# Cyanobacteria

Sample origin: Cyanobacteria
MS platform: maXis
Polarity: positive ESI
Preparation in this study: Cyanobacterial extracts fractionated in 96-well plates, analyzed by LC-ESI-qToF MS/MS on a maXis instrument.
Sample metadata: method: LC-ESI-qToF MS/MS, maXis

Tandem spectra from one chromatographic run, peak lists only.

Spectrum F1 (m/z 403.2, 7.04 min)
403.2 | 100,
364.2 | 7,
360.9 | 6,
336.2 | 6,
335.0 | 6,
303.3 | 6,
302.2 | 14,
299.2 | 7,
293.1 | 7,
290.2 | 6,
244.1 | 6,
243.1 | 5,
199.1 | 6,
140.9 | 7

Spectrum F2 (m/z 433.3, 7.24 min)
433.3 | 100,
430.4 | 3,
429.8 | 3,
425.2 | 3,
391.2 | 3,
374.1 | 3,
350.9 | 3,
333.2 | 3,
312.3 | 3,
293.1 | 3,
288.9 | 3,
250.0 | 3,
227.0 | 10,
142.1 | 3

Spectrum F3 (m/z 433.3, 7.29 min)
433.3 | 100,
431.2 | 7,
430.2 | 6,
407.7 | 6,
390.9 | 6,
376.0 | 5,
348.1 | 5,
319.2 | 5,
307.2 | 6,
301.2 | 5,
227.0 | 18,
172.1 | 6,
159.0 | 5,
153.0 | 5

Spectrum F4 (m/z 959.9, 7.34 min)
960.0 | 100,
938.9 | 8,
907.8 | 8,
865.9 | 9,
858.9 | 8,
686.8 | 7,
639.9 | 8,
475.2 | 9,
337.2 | 10,
336.9 | 8,
311.2 | 8,
288.9 | 8,
270.0 | 9,
105.5 | 9

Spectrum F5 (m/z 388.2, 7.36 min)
388.2 | 100,
349.1 | 8,
337.4 | 7,
335.2 | 9,
324.8 | 7,
286.3 | 7,
262.2 | 9,
249.9 | 9,
222.1 | 7,
221.7 | 7,
220.9 | 7,
149.0 | 10,
102.1 | 7,
100.1 | 7

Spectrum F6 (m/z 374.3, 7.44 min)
374.3 | 100,
374.3 | 15,
374.2 | 6,
372.3 | 5,
371.3 | 4,
338.9 | 4,
324.6 | 4,
312.9 | 4,
268.4 | 4,
249.5 | 5,
245.2 | 3,
161.1 | 4,
49.5 | 3,
48.5 | 4

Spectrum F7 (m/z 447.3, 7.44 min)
447.3 | 100,
418.3 | 6,
388.9 | 5,
364.9 | 6,
346.0 | 6,
345.2 | 6,
305.7 | 6,
295.2 | 6,
293.1 | 11,
264.9 | 7,
226.9 | 6,
173.8 | 5,
172.1 | 6,
158.1 | 6

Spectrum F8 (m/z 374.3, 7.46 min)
374.7 | 2,
374.3 | 100,
374.2 | 9,
374.2 | 3,
372.2 | 2,
353.4 | 3,
306.2 | 3,
288.9 | 3,
284.3 | 2,
187.1 | 3,
140.1 | 3,
136.1 | 2,
108.0 | 3,
107.2 | 3

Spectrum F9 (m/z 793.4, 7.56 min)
793.5 | 100,
775.5 | 6,
715.4 | 6,
668.4 | 8,
667.4 | 7,
666.4 | 28,
656.8 | 6,
591.3 | 6,
571.3 | 5,
409.9 | 6,
409.1 | 6,
374.3 | 6,
278.2 | 7,
159.0 | 5

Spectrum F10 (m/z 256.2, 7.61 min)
256.3 | 100,
232.2 | 3,
217.1 | 4,
211.6 | 3,
201.1 | 3,
189.0 | 4,
180.0 | 3,
174.0 | 3,
164.5 | 5,
162.0 | 4,
128.3 | 3,
100.1 | 3,
58.4 | 4,
49.4 | 4

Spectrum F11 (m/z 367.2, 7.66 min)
367.2 | 100,
365.2 | 5,
350.3 | 3,
347.2 | 5,
343.2 | 3,
327.2 | 5,
326.3 | 3,
325.2 | 4,
304.3 | 3,
279.1 | 3,
237.9 | 3,
172.1 | 5,
156.1 | 3,
135.1 | 3

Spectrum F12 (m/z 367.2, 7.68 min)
367.2 | 100,
365.1 | 4,
364.7 | 4,
350.3 | 4,
343.2 | 4,
327.2 | 5,
325.2 | 12,
228.7 | 4,
222.9 | 3,
194.6 | 3,
193.2 | 3,
181.1 | 4,
172.1 | 4,
157.4 | 3
